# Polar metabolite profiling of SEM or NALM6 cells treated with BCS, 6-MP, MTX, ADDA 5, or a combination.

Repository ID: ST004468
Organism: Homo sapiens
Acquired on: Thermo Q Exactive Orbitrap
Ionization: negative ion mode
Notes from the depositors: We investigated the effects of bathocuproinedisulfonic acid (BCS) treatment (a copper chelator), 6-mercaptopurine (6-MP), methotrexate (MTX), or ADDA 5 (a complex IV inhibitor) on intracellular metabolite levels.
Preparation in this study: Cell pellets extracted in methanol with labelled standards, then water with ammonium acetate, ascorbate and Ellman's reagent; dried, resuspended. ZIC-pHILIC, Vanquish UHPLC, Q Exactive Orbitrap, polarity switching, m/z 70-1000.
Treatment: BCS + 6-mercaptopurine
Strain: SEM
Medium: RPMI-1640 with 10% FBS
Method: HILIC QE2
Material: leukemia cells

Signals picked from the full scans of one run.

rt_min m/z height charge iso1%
0.73 80.965 2.0e6 - -
0.76 111.022 3.4e5 - -
0.76 125.037 2.9e5 - -
0.76 152.048 1.8e5 - -
0.96 90.010 2.8e5 - -
1.16 80.965 1.8e6 - -
1.69 245.972 2.3e5 - -
1.74 80.965 1.9e6 - -
1.74 654.305 1.3e6 1 30
1.74 484.306 1.1e6 1 28
1.74 789.553 6.5e5 1 28
1.74 534.303 3.9e5 1 21
1.74 747.521 3.1e5 - -
1.74 884.543 2.5e5 - -
1.74 838.567 2.4e5 - -
1.74 834.533 2.3e5 - -
1.74 434.309 2.2e5 1 21
1.74 626.274 2.0e5 - -
1.74 150.032 1.7e5 - -
1.76 91.030 5.5e5 - -
1.81 788.550 1.5e6 - -
1.81 325.185 1.5e6 1 19
1.81 887.564 6.8e5 1 37
1.81 750.550 5.0e5 1 44
1.81 73.017 5.0e5 - -
1.81 722.517 5.0e5 1 25
1.81 883.540 4.5e5 - -
1.81 786.534 2.9e5 - -
1.81 810.533 2.7e5 1 46
1.81 312.291 2.6e5 - -
1.81 284.260 2.5e5 1 10
1.81 835.537 1.8e5 - -
1.83 820.575 1.2e6 1 45
1.83 311.169 9.1e5 1 14
1.83 766.545 7.6e5 1 56
1.83 265.148 6.2e5 1 8
1.83 792.543 5.7e5 1 39
1.83 846.593 5.1e5 1 54
1.83 281.249 4.5e5 1 24
1.83 870.592 4.4e5 1 54
1.83 868.576 4.3e5 1 80
1.83 339.200 4.2e5 1 23
1.83 842.561 4.2e5 1 48
1.83 297.153 4.0e5 - -
1.83 447.135 3.8e5 - -
1.83 764.529 3.8e5 1 48
1.83 818.559 3.2e5 1 62
1.83 269.249 3.2e5 - -
1.83 742.542 2.9e5 - -
1.83 748.533 2.9e5 - -
1.83 760.519 2.8e5 - -
1.83 848.607 2.7e5 - -
1.83 379.027 2.2e5 - -
1.83 744.557 2.2e5 - -
1.85 379.201 2.2e5 - -
1.86 381.012 1.2e6 - -
1.88 391.024 3.8e5 - -
1.88 279.160 3.4e5 - -
1.88 455.972 2.3e5 - -
1.88 239.130 1.9e5 - -
1.98 364.987 2.7e6 1 15
1.98 91.030 2.6e6 - -
1.98 276.988 2.5e6 1 8
1.98 347.035 2.3e6 1 17
1.98 374.246 2.1e6 1 20
1.98 275.980 2.0e6 - -
1.98 107.037 2.0e6 - -
1.98 309.171 1.9e6 1 20
1.98 265.029 1.9e6 1 10
1.98 180.014 1.8e6 - -
1.98 136.053 1.8e6 - -
1.98 258.008 1.7e6 1 9
1.98 260.993 1.6e6 1 12
1.98 134.037 1.6e6 - -
1.98 121.053 1.6e6 - -
1.98 210.042 1.5e6 - -
1.98 257.982 1.5e6 - -
1.98 124.000 1.4e6 - -
1.98 92.025 1.4e6 - -
1.98 98.025 1.4e6 - -
1.98 95.025 1.3e6 - -
1.98 454.969 1.1e6 - -
1.98 110.037 1.1e6 - -
1.98 82.041 1.1e6 - -
1.98 224.003 1.1e6 - -
1.98 131.038 1.1e6 - -
1.98 259.984 1.0e6 - -
1.98 248.080 1.0e6 2 20
1.98 111.021 9.9e5 - -
1.98 125.037 9.4e5 - -
1.98 168.967 8.6e5 - -
1.98 456.974 8.6e5 - -
1.98 107.026 8.2e5 - -
1.98 212.003 8.1e5 - -
1.98 175.064 7.9e5 - -
1.98 99.020 7.8e5 - -
1.98 97.041 7.6e5 - -
1.98 96.009 7.2e5 - -
1.98 199.171 7.0e5 - -
1.98 123.022 6.8e5 - -
1.98 245.972 6.7e5 - -
1.98 111.058 6.6e5 - -
1.98 108.021 6.4e5 - -
1.98 159.069 6.1e5 - -
1.98 149.048 6.1e5 - -
1.98 185.970 5.9e5 - -
1.98 227.202 5.7e5 - -
1.98 113.037 5.4e5 - -
1.98 139.053 5.3e5 - -
1.98 122.993 5.3e5 - -
1.98 116.027 5.2e5 - -
1.98 166.063 5.2e5 - -
1.98 150.032 5.1e5 - -
1.98 305.019 5.0e5 - -
1.98 120.022 4.8e5 - -
1.98 140.048 4.8e5 - -
1.98 408.981 4.7e5 - -
1.98 213.982 4.7e5 - -
1.98 127.053 4.4e5 - -
1.98 74.025 4.3e5 - -
1.98 94.753 4.2e5 - -
1.98 179.018 4.2e5 - -
1.98 528.273 4.2e5 1 35
1.98 290.991 4.2e5 - -
1.98 151.982 4.0e5 - -
1.98 420.034 3.9e5 - -
1.98 108.058 3.9e5 - -
1.98 209.156 3.8e5 - -
1.98 179.059 3.8e5 - -
1.98 185.156 3.8e5 - -
1.98 337.013 3.8e5 - -
1.98 393.023 3.8e5 1 11
1.98 363.979 3.5e5 - -
1.98 126.021 3.5e5 - -
1.98 88.004 3.5e5 - -
1.98 96.960 3.5e5 - -
1.98 458.970 3.4e5 1 12
1.98 135.988 3.4e5 - -
1.98 176.048 3.4e5 - -
1.98 96.057 3.3e5 - -
1.98 199.983 3.2e5 - -
1.98 108.005 3.1e5 - -
1.98 216.090 3.1e5 - -
1.98 233.155 3.0e5 - -
1.98 137.048 3.0e5 - -
1.98 225.011 3.0e5 - -
1.98 110.993 3.0e5 - -
1.98 269.139 2.9e5 - -
1.98 141.032 2.9e5 - -
1.98 410.979 2.9e5 - -
1.98 382.998 2.9e5 - -
1.98 126.032 2.8e5 - -
1.98 168.985 2.7e5 - -
1.98 181.993 2.7e5 - -
1.98 318.998 2.7e5 - -
1.98 271.228 2.6e5 - -
1.98 165.079 2.5e5 - -
1.98 155.048 2.5e5 - -
1.98 334.002 2.5e5 - -
1.98 164.019 2.5e5 - -
1.98 193.161 2.5e5 - -
1.98 316.011 2.5e5 - -
1.98 241.218 2.5e5 - -
1.98 112.006 2.4e5 - -
1.98 213.187 2.3e5 - -
1.98 230.995 2.3e5 - -
1.98 167.047 2.3e5 - -
1.98 394.006 2.3e5 - -
1.98 257.990 2.2e5 - -
1.98 115.053 2.2e5 - -
1.98 139.016 2.1e5 - -
1.98 560.056 2.1e5 1 42
1.98 503.974 2.1e5 - -
1.98 195.140 2.0e5 - -
1.98 269.212 2.0e5 - -
1.98 639.901 2.0e5 - -
1.98 229.977 1.9e5 - -
1.98 321.002 1.9e5 - -
1.98 132.022 1.9e5 - -
1.98 241.181 1.9e5 - -
1.98 223.029 1.8e5 - -
1.98 119.063 1.8e5 - -
1.98 184.064 1.8e5 - -
1.98 251.097 1.7e5 - -
1.98 235.122 1.7e5 - -
1.98 599.067 1.7e5 - -
1.98 236.106 1.7e5 - -
1.98 129.094 1.7e5 - -
1.98 473.074 1.7e5 - -
1.98 249.150 1.7e5 - -
1.98 289.023 1.7e5 - -
1.98 288.016 1.7e5 - -
1.98 101.025 1.7e5 - -
2.00 576.051 1.9e5 1 53
2.01 885.555 8.7e5 1 45
2.01 119.027 7.2e5 - -
2.01 349.978 5.3e5 - -
2.01 189.079 4.5e5 - -
2.01 870.591 4.3e5 - -
2.01 722.516 3.6e5 - -
2.01 178.063 3.2e5 - -
2.01 135.022 3.1e5 - -
2.01 205.074 3.0e5 - -
2.01 154.982 2.9e5 - -
2.01 213.079 2.6e5 - -
2.01 185.084 2.4e5 - -
2.01 789.553 2.0e5 - -
2.01 751.552 1.9e5 - -
2.01 159.033 1.8e5 - -
2.03 498.290 3.0e5 - -
2.03 205.161 2.0e5 - -
2.03 457.977 1.8e5 - -
2.06 171.140 1.4e6 1 10
2.06 219.176 2.3e5 - -
2.08 138.003 4.8e5 - -
2.08 153.032 3.1e5 - -
2.08 162.032 2.5e5 - -
2.08 135.946 2.3e5 - -
2.08 213.150 2.3e5 - -
2.08 123.010 2.2e5 - -
2.08 241.073 2.0e5 - -
2.08 232.085 1.8e5 - -
2.08 96.970 1.8e5 - -
2.08 127.005 1.6e5 - -
2.10 132.058 2.0e6 - -
2.10 143.109 1.9e6 1 8
2.10 148.053 1.8e6 - -
2.10 122.037 1.7e6 - -
2.10 333.092 1.6e6 1 16
2.10 124.053 1.5e6 - -
2.10 163.064 1.3e6 - -
2.10 289.102 1.2e6 1 16
2.10 130.042 1.2e6 - -
2.10 212.076 1.2e6 - -
2.10 145.053 1.1e6 - -
2.10 133.053 1.1e6 - -
2.10 820.574 1.1e6 1 53
2.10 150.069 9.3e5 - -
2.10 118.043 9.0e5 - -
2.10 85.004 8.7e5 - -
2.10 766.545 8.1e5 1 45
2.10 171.069 8.1e5 - -
2.10 157.053 7.6e5 - -
2.10 107.045 7.2e5 - -
2.10 86.025 7.1e5 - -
2.10 82.030 6.9e5 - -
2.10 846.592 6.7e5 1 56
2.10 147.069 6.6e5 - -
2.10 165.042 6.5e5 - -
2.10 152.048 6.1e5 - -
2.10 162.069 6.0e5 - -
2.10 164.048 6.0e5 - -
2.10 792.543 6.0e5 - -
2.10 160.053 5.8e5 - -
2.10 138.032 5.3e5 - -
2.10 110.026 5.2e5 - -
2.10 161.048 5.1e5 - -
2.10 788.550 5.1e5 - -
2.10 187.064 5.1e5 - -
2.10 177.079 5.0e5 - -
2.10 750.549 4.9e5 - -
2.10 138.069 4.7e5 - -
2.10 868.576 4.6e5 - -
2.10 114.021 4.6e5 - -
2.10 763.565 4.5e5 1 52
2.10 842.560 4.4e5 1 40
2.10 146.037 4.4e5 - -
2.10 818.559 4.2e5 - -
2.10 138.987 4.2e5 - -
2.10 144.058 4.2e5 - -
2.10 173.048 3.9e5 - -
2.10 75.009 3.9e5 - -
2.10 186.080 3.8e5 - -
2.10 848.606 3.8e5 - -
2.10 202.074 3.7e5 - -
2.10 584.358 3.3e5 1 39
2.10 173.084 3.2e5 - -
2.10 229.987 3.1e5 - -
2.10 201.079 3.1e5 - -
2.10 135.069 3.1e5 - -
2.10 87.009 3.1e5 - -
2.10 172.064 3.0e5 - -
2.10 556.327 2.8e5 - -
2.10 198.079 2.7e5 - -
2.10 190.075 2.7e5 - -
2.10 243.056 2.6e5 - -
2.10 221.083 2.6e5 - -
2.10 166.056 2.6e5 - -
2.10 110.046 2.5e5 - -
2.10 134.074 2.5e5 - -
2.10 180.043 2.5e5 - -
2.10 379.027 2.5e5 - -
2.10 228.089 2.4e5 - -
2.10 794.554 2.3e5 - -
2.10 72.993 2.3e5 - -
2.10 871.596 2.3e5 - -
2.10 742.543 2.2e5 - -
2.10 112.053 2.2e5 - -
2.10 748.533 2.2e5 - -
2.10 190.063 2.0e5 - -
2.10 142.042 2.0e5 - -
2.10 210.079 1.9e5 - -
2.10 177.093 1.9e5 - -
2.10 149.011 1.9e5 - -
2.10 744.557 1.8e5 - -
2.10 575.995 1.8e5 - -
2.10 183.069 1.8e5 - -
2.10 177.043 1.8e5 - -
2.10 211.099 1.7e5 - -
2.10 98.036 1.7e5 - -
2.10 560.057 1.7e5 - -
2.10 100.004 1.7e5 - -
2.10 582.343 1.6e5 - -
2.13 90.010 4.5e5 - -
2.13 229.959 1.7e5 - -
2.15 76.988 3.6e5 - -
2.18 272.063 2.4e6 1 19
2.18 847.006 2.3e6 - -
2.18 242.053 1.9e6 1 16
2.18 272.051 1.7e6 - -
2.18 332.006 1.6e6 - -
2.18 335.017 1.5e6 - -
2.18 254.052 1.2e6 1 15
2.18 349.009 1.1e6 - -
2.18 770.058 1.0e6 - -
2.18 378.023 9.3e5 1 31
2.18 123.016 8.0e5 - -
2.18 265.029 7.8e5 1 9
2.18 212.013 7.5e5 - -
2.18 284.050 6.8e5 - -
2.18 276.988 5.7e5 - -
2.18 275.980 5.4e5 - -
2.18 316.040 4.7e5 1 25
2.18 105.020 3.8e5 - -
2.18 332.072 3.5e5 - -
2.18 334.032 3.2e5 - -
2.18 277.083 3.2e5 - -
2.18 224.003 3.2e5 - -
2.18 378.982 3.2e5 - -
2.18 214.010 2.8e5 - -
2.18 448.307 2.8e5 1 24
2.18 243.017 2.8e5 - -
2.18 167.040 2.7e5 - -
2.18 153.014 2.6e5 - -
2.18 255.984 2.5e5 - -
2.18 376.062 2.4e5 - -
2.18 389.128 2.1e5 - -
2.18 288.045 2.0e5 - -
2.18 591.944 1.9e5 - -
2.18 420.033 1.9e5 - -
2.18 100.040 1.8e5 - -
2.18 164.019 1.7e5 - -
2.18 254.023 1.7e5 - -
2.18 639.902 1.7e5 - -
2.20 151.011 8.9e5 - -
2.20 165.032 3.6e5 - -
2.20 152.019 3.4e5 - -
2.20 135.031 3.3e5 - -
2.20 117.021 2.9e5 - -
2.20 99.009 2.2e5 - -
2.20 76.970 1.8e5 - -
2.20 166.016 1.7e5 - -
2.22 393.982 2.3e5 1 13
2.23 185.119 1.9e5 - -
2.23 191.059 1.6e5 - -
2.25 129.094 1.8e6 1 6
2.25 120.058 1.3e6 - -
2.25 457.054 8.0e5 1 17
2.25 197.997 5.5e5 - -
2.25 413.064 2.6e5 - -
2.25 172.064 2.5e5 - -
2.25 182.039 2.0e5 - -
2.25 174.068 1.9e5 - -
2.25 438.992 1.8e5 1 10
2.25 156.014 1.7e5 - -
2.27 81.046 1.0e6 - -
2.27 146.074 2.9e5 - -
2.27 91.022 2.6e5 - -
2.27 198.079 2.5e5 - -
2.27 216.090 2.2e5 - -
2.27 201.079 1.7e5 - -
2.27 183.069 1.7e5 - -
2.29 257.982 6.8e5 - -
2.30 228.161 1.1e6 1 14
2.30 295.898 3.4e5 - -
2.32 231.975 2.8e5 - -
2.32 138.021 2.6e6 1 6
2.32 646.988 6.2e5 1 26
2.32 89.024 3.1e5 - -
2.32 871.595 2.1e5 - -
2.32 359.172 1.7e5 - -
2.34 547.078 2.5e5 1 27
2.34 255.114 2.0e5 - -
2.35 193.009 2.3e6 - -
2.35 169.993 2.1e6 - -
2.35 121.001 1.3e6 - -
2.35 150.003 1.1e6 - -
2.35 164.990 9.5e5 - -
2.35 153.024 8.6e5 - -
2.35 171.104 6.4e5 - -
